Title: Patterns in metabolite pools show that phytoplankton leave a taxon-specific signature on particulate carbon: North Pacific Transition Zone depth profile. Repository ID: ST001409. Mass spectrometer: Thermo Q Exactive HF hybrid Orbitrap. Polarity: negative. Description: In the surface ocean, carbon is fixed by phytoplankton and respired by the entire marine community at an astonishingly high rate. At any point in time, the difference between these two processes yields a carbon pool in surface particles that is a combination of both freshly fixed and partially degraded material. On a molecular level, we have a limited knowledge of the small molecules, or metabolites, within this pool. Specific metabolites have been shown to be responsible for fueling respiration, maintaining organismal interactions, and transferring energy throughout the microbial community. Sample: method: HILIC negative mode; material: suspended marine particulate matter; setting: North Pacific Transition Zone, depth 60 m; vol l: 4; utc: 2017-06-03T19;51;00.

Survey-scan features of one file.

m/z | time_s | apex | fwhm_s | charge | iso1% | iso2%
157.015 | 610 | 2.7e4 | 13 | - | - | -
111.926 | 611 | 3.5e5 | 39 | - | - | -
87.008 | 611 | 1.4e5 | 44 | - | - | -
116.917 | 611 | 6.7e4 | 47 | - | - | -
116.928 | 611 | 2.9e4 | 6 | - | - | -
95.979 | 611 | 2.6e4 | 8 | - | - | -
95.985 | 611 | 2.5e4 | 27 | - | - | -
169.917 | 611 | 2.5e4 | 8 | - | - | -
212.948 | 612 | 1.1e5 | 14 | - | - | -
259.936 | 612 | 3.3e4 | 6 | - | - | -
96.921 | 612 | 8.7e4 | 59 | - | - | -
250.922 | 612 | 5.2e4 | 12 | - | - | -
248.925 | 612 | 5.0e4 | 14 | - | - | -
200.931 | 612 | 2.6e4 | 10 | - | - | -
99.008 | 612 | 2.5e4 | 7 | - | - | -
113.923 | 614 | 2.2e5 | 69 | - | - | -
126.903 | 614 | 1.7e5 | 67 | - | - | -
214.945 | 614 | 5.1e4 | 9 | - | - | -
105.045 | 614 | 3.8e4 | 34 | - | - | -
147.067 | 614 | 3.3e4 | 15 | - | - | -
114.919 | 615 | 4.4e5 | 69 | - | - | -
162.893 | 615 | 3.6e4 | 6 | - | - | -
60.983 | 617 | 1.5e5 | 13 | - | - | -
125.899 | 617 | 1.3e5 | 31 | - | - | -
160.896 | 617 | 2.9e4 | 38 | - | - | -
339.981 | 618 | 8.6e4 | 12 | - | - | -
158.870 | 618 | 3.1e4 | 24 | - | - | -
173.046 | 618 | 2.8e4 | 11 | - | - | -
137.035 | 618 | 2.6e4 | 19 | - | - | -
60.870 | 619 | 1.1e5 | 17 | - | - | -
244.083 | 619 | 9.3e4 | 12 | - | - | -
219.046 | 619 | 8.6e4 | 11 | - | - | -
168.050 | 619 | 7.0e4 | 10 | - | - | -
79.956 | 619 | 4.1e4 | 15 | - | - | -
181.071 | 619 | 4.0e4 | 11 | - | - | -
60.983 | 620 | 1.0e5 | 9 | - | - | -
304.004 | 620 | 4.0e4 | 11 | - | - | -
343.975 | 620 | 3.5e4 | 24 | - | - | -
82.029 | 620 | 3.3e4 | 29 | - | - | -
172.028 | 620 | 3.2e4 | 19 | - | - | -
